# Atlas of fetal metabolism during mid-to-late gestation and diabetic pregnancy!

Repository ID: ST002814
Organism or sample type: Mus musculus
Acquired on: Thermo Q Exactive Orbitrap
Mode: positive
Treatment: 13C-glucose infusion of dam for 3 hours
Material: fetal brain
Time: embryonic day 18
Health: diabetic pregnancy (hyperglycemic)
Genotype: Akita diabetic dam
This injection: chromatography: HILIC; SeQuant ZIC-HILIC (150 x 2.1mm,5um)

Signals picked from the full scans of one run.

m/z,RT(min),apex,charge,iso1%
115.076,4.92,2.1e4,-,-
213.160,4.92,1.8e4,-,-
338.137,4.97,1.1e5,-,-
151.055,4.97,8.5e4,-,-
559.150,4.97,6.3e4,-,-
102.055,4.97,5.7e4,-,-
502.157,4.97,4.7e4,-,-
480.175,4.97,4.2e4,-,-
270.084,4.97,2.7e4,-,-
479.149,4.97,2.2e4,-,-
214.126,4.97,2.2e4,-,-
320.163,4.97,2.0e4,-,-
150.009,5.02,2.3e5,-,-
130.050,5.02,2.0e5,-,-
150.052,5.02,1.8e5,-,-
151.058,5.02,1.7e5,-,-
150.108,5.02,1.6e5,-,-
150.040,5.02,8.0e4,-,-
172.060,5.02,6.8e4,-,-
388.189,5.02,6.6e4,-,-
217.118,5.02,5.3e4,-,-
191.102,5.02,3.9e4,-,-
336.176,5.02,3.4e4,-,-
236.112,5.02,3.4e4,-,-
288.191,5.02,3.0e4,-,-
74.024,5.02,2.4e4,-,-
166.053,5.02,2.2e4,-,-
322.187,5.02,2.2e4,-,-
243.053,5.07,2.2e5,-,-
150.037,5.07,1.7e5,-,-
118.076,5.07,1.5e5,-,-
150.053,5.07,1.3e5,-,-
393.176,5.07,7.0e4,-,-
205.106,5.07,6.9e4,-,-
249.060,5.07,6.8e4,-,-
431.168,5.07,6.7e4,-,-
354.147,5.07,6.2e4,-,-
205.173,5.07,5.1e4,-,-
495.159,5.07,4.9e4,-,-
150.120,5.07,4.5e4,-,-
188.098,5.07,3.6e4,-,-
188.001,5.07,3.6e4,-,-
439.193,5.07,3.6e4,-,-
188.138,5.07,3.4e4,-,-
143.072,5.07,3.0e4,-,-
144.081,5.12,2.0e5,-,-
150.077,5.12,1.8e5,-,-
118.077,5.12,1.7e5,-,-
213.123,5.12,1.6e5,-,-
159.091,5.12,1.4e5,-,-
132.081,5.12,1.1e5,-,-
375.202,5.12,8.9e4,-,-
170.060,5.12,8.6e4,-,-
206.094,5.12,7.3e4,-,-
150.032,5.12,5.9e4,-,-
308.160,5.12,5.4e4,-,-
150.047,5.12,5.2e4,-,-
132.122,5.12,4.0e4,-,-
130.065,5.12,3.3e4,-,-
129.066,5.12,3.3e4,-,-
227.113,5.12,3.1e4,-,-
336.192,5.12,2.5e4,-,-
160.076,5.12,2.4e4,-,-
354.132,5.12,2.3e4,-,-
357.187,5.12,2.3e4,-,-
282.221,5.12,1.8e4,-,-
118.105,5.17,1.5e5,-,-
372.150,5.17,1.5e5,1,15
205.063,5.17,9.1e4,-,-
114.055,5.17,8.8e4,-,-
218.113,5.17,8.5e4,-,-
119.016,5.17,7.3e4,-,-
136.042,5.17,6.2e4,-,-
138.036,5.17,6.1e4,-,-
150.083,5.17,6.0e4,-,-
147.076,5.17,5.6e4,-,-
206.095,5.17,5.6e4,-,-
443.228,5.17,4.2e4,-,-
106.050,5.17,4.2e4,-,-
188.041,5.17,4.0e4,-,-
212.136,5.17,3.3e4,-,-
275.159,5.17,2.6e4,-,-
434.333,5.17,2.0e4,-,-
223.096,5.17,1.8e4,-,-
157.122,5.17,1.8e4,-,-
245.160,5.22,1.4e5,-,-
212.127,5.22,1.0e5,-,-
191.055,5.22,9.1e4,-,-
212.105,5.22,8.0e4,-,-
205.019,5.22,7.7e4,-,-
132.062,5.22,7.6e4,-,-
199.063,5.22,5.8e4,-,-
201.086,5.22,4.6e4,-,-
426.186,5.22,2.8e4,-,-
261.180,5.22,2.7e4,-,-
257.124,5.22,2.2e4,-,-
420.197,5.22,2.1e4,-,-
208.081,5.22,2.0e4,-,-
512.173,5.28,2.0e5,1,22
205.082,5.28,1.7e5,-,-
448.182,5.28,1.2e5,1,31
146.081,5.28,8.4e4,-,-
483.119,5.28,5.6e4,-,-
232.118,5.28,3.8e4,-,-
310.175,5.28,3.2e4,-,-
116.107,5.28,3.1e4,-,-
512.098,5.28,2.9e4,-,-
184.072,5.28,2.8e4,-,-
509.115,5.28,2.5e4,-,-
406.181,5.28,2.4e4,-,-
209.194,5.28,2.3e4,-,-
142.086,5.28,2.3e4,-,-
212.013,5.33,9.9e4,-,-
212.063,5.33,9.7e4,-,-
279.029,5.33,9.2e4,-,-
261.144,5.33,7.2e4,-,-
327.007,5.33,6.5e4,-,-
301.011,5.33,6.2e4,-,-
240.142,5.33,5.6e4,-,-
200.976,5.33,5.5e4,-,-
380.130,5.33,5.4e4,-,-
261.084,5.33,5.4e4,-,-
138.074,5.33,5.2e4,-,-
243.991,5.33,4.9e4,-,-
192.159,5.33,4.7e4,-,-
131.107,5.33,4.6e4,-,-
201.042,5.33,4.5e4,-,-
201.082,5.33,4.5e4,-,-
197.058,5.33,4.4e4,-,-
201.128,5.33,3.9e4,-,-
295.128,5.33,3.6e4,-,-
509.041,5.33,3.3e4,-,-
428.080,5.33,3.1e4,-,-
164.067,5.33,3.0e4,-,-
193.133,5.33,2.8e4,-,-
246.133,5.33,2.7e4,-,-
527.052,5.33,2.7e4,-,-
538.095,5.33,2.7e4,-,-
456.103,5.33,2.4e4,-,-
208.092,5.33,2.3e4,-,-
287.015,5.33,2.0e4,-,-
104.083,5.33,1.8e4,-,-
113.060,5.33,1.5e4,-,-
224.113,5.38,1.9e5,-,-
348.141,5.38,1.4e5,-,-
217.154,5.38,1.3e5,-,-
239.008,5.38,9.9e4,-,-
256.165,5.38,8.7e4,-,-
445.060,5.38,8.0e4,-,-
371.157,5.38,7.5e4,-,-
645.106,5.38,7.2e4,-,-
245.090,5.38,6.6e4,-,-
188.128,5.38,5.9e4,-,-
359.184,5.38,4.8e4,-,-
162.112,5.38,4.8e4,-,-
431.064,5.38,4.4e4,-,-
215.139,5.38,4.0e4,-,-
501.056,5.38,4.0e4,-,-
452.123,5.38,3.9e4,-,-
212.078,5.38,3.5e4,-,-
237.196,5.38,3.4e4,-,-
260.070,5.38,3.3e4,-,-
168.069,5.38,3.2e4,-,-
656.147,5.38,3.2e4,-,-
322.052,5.38,3.0e4,-,-
171.138,5.38,2.9e4,-,-
348.066,5.38,2.8e4,-,-
177.076,5.38,2.6e4,-,-
429.245,5.38,2.5e4,-,-
101.060,5.38,2.4e4,-,-
112.038,5.38,2.4e4,-,-
306.165,5.38,2.3e4,-,-
252.144,5.38,2.3e4,-,-
104.059,5.38,2.0e4,-,-
186.124,5.38,2.0e4,-,-
439.052,5.38,2.0e4,-,-
450.096,5.38,1.8e4,-,-
667.086,5.38,1.7e4,-,-
222.097,5.43,1.7e5,-,-
212.105,5.43,1.0e5,-,-
466.119,5.43,9.3e4,-,-
212.112,5.43,8.5e4,-,-
396.108,5.43,7.4e4,-,-
245.016,5.43,5.4e4,-,-
212.072,5.43,5.1e4,-,-
217.068,5.43,4.9e4,-,-
244.134,5.43,4.5e4,-,-
244.195,5.43,3.7e4,-,-
113.048,5.43,2.9e4,-,-
631.109,5.43,2.7e4,-,-
391.182,5.43,2.4e4,-,-
318.165,5.43,2.4e4,-,-
203.102,5.43,2.3e4,-,-
284.294,5.43,1.7e4,-,-
118.051,5.48,1.5e5,-,-
204.086,5.48,1.3e5,-,-
398.166,5.48,1.2e5,-,-
254.124,5.48,1.1e5,-,-
118.054,5.48,9.5e4,-,-
158.045,5.48,7.3e4,-,-
